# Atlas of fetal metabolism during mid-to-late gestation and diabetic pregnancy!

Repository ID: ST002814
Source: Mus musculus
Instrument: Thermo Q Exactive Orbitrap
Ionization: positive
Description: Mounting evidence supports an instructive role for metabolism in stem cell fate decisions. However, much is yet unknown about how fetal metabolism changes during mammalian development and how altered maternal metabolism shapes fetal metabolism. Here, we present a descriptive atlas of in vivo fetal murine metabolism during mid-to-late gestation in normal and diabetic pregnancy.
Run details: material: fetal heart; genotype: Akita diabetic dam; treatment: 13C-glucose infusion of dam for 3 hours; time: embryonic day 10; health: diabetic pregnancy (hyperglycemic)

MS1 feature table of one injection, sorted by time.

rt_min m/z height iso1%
18.59 164.9300 5.5e4 -
18.64 462.8194 4.0e5 -
18.64 816.7850 3.6e5 -
18.64 128.9393 2.5e5 -
18.64 794.8032 2.4e5 -
18.64 608.8016 1.9e5 -
18.64 568.7836 1.5e5 -
18.64 838.7664 1.4e5 -
18.64 630.7842 1.4e5 -
18.64 144.9452 1.3e5 -
18.64 690.8114 1.3e5 -
18.64 546.8019 1.3e5 -
18.64 714.7665 1.2e5 -
18.64 502.8116 1.2e5 -
18.64 606.8289 1.2e5 -
18.64 324.9075 1.2e5 -
18.64 774.7934 1.1e5 -
18.64 878.7844 1.1e5 -
18.64 721.8111 9.9e4 -
18.64 922.7495 9.4e4 -
18.64 652.7656 7.3e4 -
18.64 962.7677 7.3e4 -
18.64 595.8382 7.3e4 -
18.64 617.8205 7.0e4 -
18.64 386.9078 6.3e4 -
18.64 364.9000 4.1e4 -
18.64 818.7851 3.9e4 -
18.70 524.8198 2.6e5 -
18.70 144.9090 1.9e5 -
18.70 656.8065 7.2e4 -
18.70 364.9260 6.7e4 -
18.70 659.8112 5.9e4 -
18.70 712.8210 5.2e4 -
18.70 374.8663 5.0e4 -
18.70 119.0898 3.9e4 -
18.70 625.8068 3.6e4 -
18.75 152.9720 3.6e5 -
18.75 434.8296 3.0e5 -
18.75 224.9121 2.7e5 -
18.75 192.9646 2.2e5 -
18.75 748.7763 2.0e5 21
18.75 258.9361 1.9e5 -
18.75 456.8116 1.9e5 -
18.75 686.7760 1.6e5 -
18.75 832.7588 1.3e5 -
18.75 540.7938 1.3e5 -
18.75 144.9479 1.2e5 -
18.75 144.8810 1.2e5 -
18.75 916.7412 1.1e5 -
18.75 302.9258 1.0e5 -
18.75 292.9074 9.7e4 -
18.75 144.9320 9.0e4 -
18.75 624.7756 8.8e4 -
18.75 770.7581 8.5e4 -
18.75 144.9164 8.2e4 -
18.75 280.9438 8.0e4 -
18.75 854.7401 7.3e4 -
18.75 730.7408 6.7e4 -
18.75 709.7885 6.3e4 -
18.75 622.8032 6.2e4 -
18.75 646.7575 6.1e4 -
18.75 227.9254 6.0e4 -
18.75 270.8998 5.8e4 -
18.75 236.9543 5.7e4 -
18.75 786.7314 5.4e4 -
18.75 504.8364 5.2e4 -
18.75 460.8726 5.2e4 -
18.75 562.7757 5.1e4 -
18.75 584.7571 5.1e4 -
18.75 420.8535 5.0e4 -
18.75 790.7667 4.9e4 -
18.75 476.8464 4.5e4 -
18.75 398.8457 4.5e4 -
18.75 518.7854 4.0e4 -
18.75 751.7793 3.9e4 -
18.75 695.7936 3.8e4 -
18.75 728.7934 3.7e4 -
18.75 151.9713 3.5e4 -
18.75 72.0814 2.8e4 -
18.81 580.8121 3.8e5 13
18.81 496.8299 3.5e5 -
18.81 664.7942 3.1e5 16
18.81 474.8480 2.9e5 -
18.81 642.8122 2.5e5 -
18.81 412.8219 2.4e5 -
18.81 518.8117 2.3e5 -
18.81 478.7934 1.9e5 -
18.81 726.7942 1.8e5 -
18.81 602.7941 1.7e5 -
18.81 308.8554 1.3e5 -
18.81 810.7762 9.0e4 -
18.81 708.7576 8.9e4 -
18.81 848.7325 7.6e4 -
18.81 218.9436 7.5e4 -
18.81 428.7962 6.9e4 -
18.81 184.9481 6.5e4 -
18.81 374.8267 6.2e4 -
18.81 498.8281 5.5e4 -
18.81 644.8110 4.8e4 -
18.81 706.7851 4.6e4 -
18.81 392.8637 4.4e4 -
18.81 653.8026 4.1e4 -
18.81 640.7496 4.1e4 -
18.81 724.7307 4.1e4 -
18.81 520.8104 3.9e4 -
18.81 250.9330 3.6e4 -
18.81 826.7490 3.5e4 -
18.86 390.8656 3.0e5 -
18.86 574.8041 2.3e5 -
18.86 144.9074 2.2e5 -
18.86 366.8213 2.0e5 -
18.86 144.9461 2.0e5 -
18.86 596.7859 1.8e5 -
18.86 144.9226 1.6e5 -
18.86 144.9333 1.6e5 -
18.86 284.8757 1.5e5 -
18.86 680.7679 1.3e5 -
18.86 79.9903 1.1e5 -
18.86 490.8218 9.5e4 -
18.86 764.7498 9.2e4 -
18.86 308.8812 8.3e4 -
18.86 450.8035 8.3e4 -
18.86 742.7674 8.2e4 -
18.86 414.8454 8.0e4 -
18.86 658.7866 7.9e4 -
18.86 144.9198 7.5e4 -
18.86 702.7501 7.5e4 -
18.86 494.7671 7.4e4 -
18.86 534.7856 7.0e4 -
18.86 246.8814 7.0e4 -
18.86 472.7859 6.9e4 -
18.86 576.8026 5.8e4 -
18.86 618.7676 5.7e4 -
18.86 144.9509 5.5e4 -
18.86 184.9130 5.3e4 -
18.86 346.8372 5.2e4 -
18.86 696.7414 4.8e4 -
18.86 430.8199 4.6e4 -
18.86 160.9226 4.4e4 -
18.86 144.9178 4.4e4 -
18.86 240.8859 4.2e4 -
18.86 870.7129 3.5e4 -
18.86 414.8196 3.4e4 -
18.86 436.8275 3.2e4 -
18.86 864.7053 3.2e4 -
18.86 717.7757 3.1e4 -
18.86 226.9103 2.6e4 -
18.86 619.7980 2.1e4 -
18.91 202.8918 3.6e5 -
18.91 322.8315 2.4e5 -
18.91 344.8392 2.1e5 -
18.91 80.9543 2.0e5 -
18.91 428.8215 1.9e5 -
18.91 138.9193 1.8e5 -
18.91 260.8572 1.6e5 -
18.91 512.8037 1.2e5 -
18.91 388.8030 1.1e5 -
18.91 284.8372 9.1e4 -
18.91 406.8395 8.1e4 -
18.91 144.9733 7.3e4 -
18.91 124.9438 6.4e4 -
18.91 590.7780 5.9e4 -
18.91 144.9140 5.8e4 -
18.91 612.7595 5.7e4 -
18.91 368.8192 5.1e4 -
18.91 89.0690 4.9e4 -
18.91 291.9129 4.6e4 -
18.91 598.7853 4.3e4 -
18.91 324.8293 4.0e4 -
18.91 272.0323 3.6e4 -
18.91 360.8130 3.5e4 -
18.91 124.0969 3.4e4 -
18.91 780.7232 3.4e4 -
18.91 444.7952 3.2e4 -
18.91 164.8975 3.1e4 -
18.91 718.7225 3.0e4 -
18.91 682.7664 2.9e4 -
18.91 78.9484 2.6e4 -
18.91 143.9432 2.5e4 -
18.91 674.7578 2.3e4 -
18.97 216.8676 2.7e5 -
18.97 96.9281 1.0e5 -
18.97 178.8733 9.5e4 -
18.97 322.8572 9.1e4 -
18.97 298.8130 5.3e4 -
18.97 218.8657 5.2e4 -
18.97 160.8783 5.2e4 -
18.97 243.9802 3.5e4 -
18.97 262.8552 3.1e4 -
18.97 382.7950 3.1e4 -
18.97 140.9173 3.0e4 -
18.97 338.8054 2.8e4 -
18.97 528.7774 2.8e4 -
18.97 506.7950 2.4e4 -
18.97 324.8558 2.3e4 -
19.02 261.1205 2.0e4 -
19.19 137.9838 1.7e4 -
19.19 143.9849 1.1e4 -
19.41 796.6976 9.0e3 -
19.41 734.6977 8.5e3 -
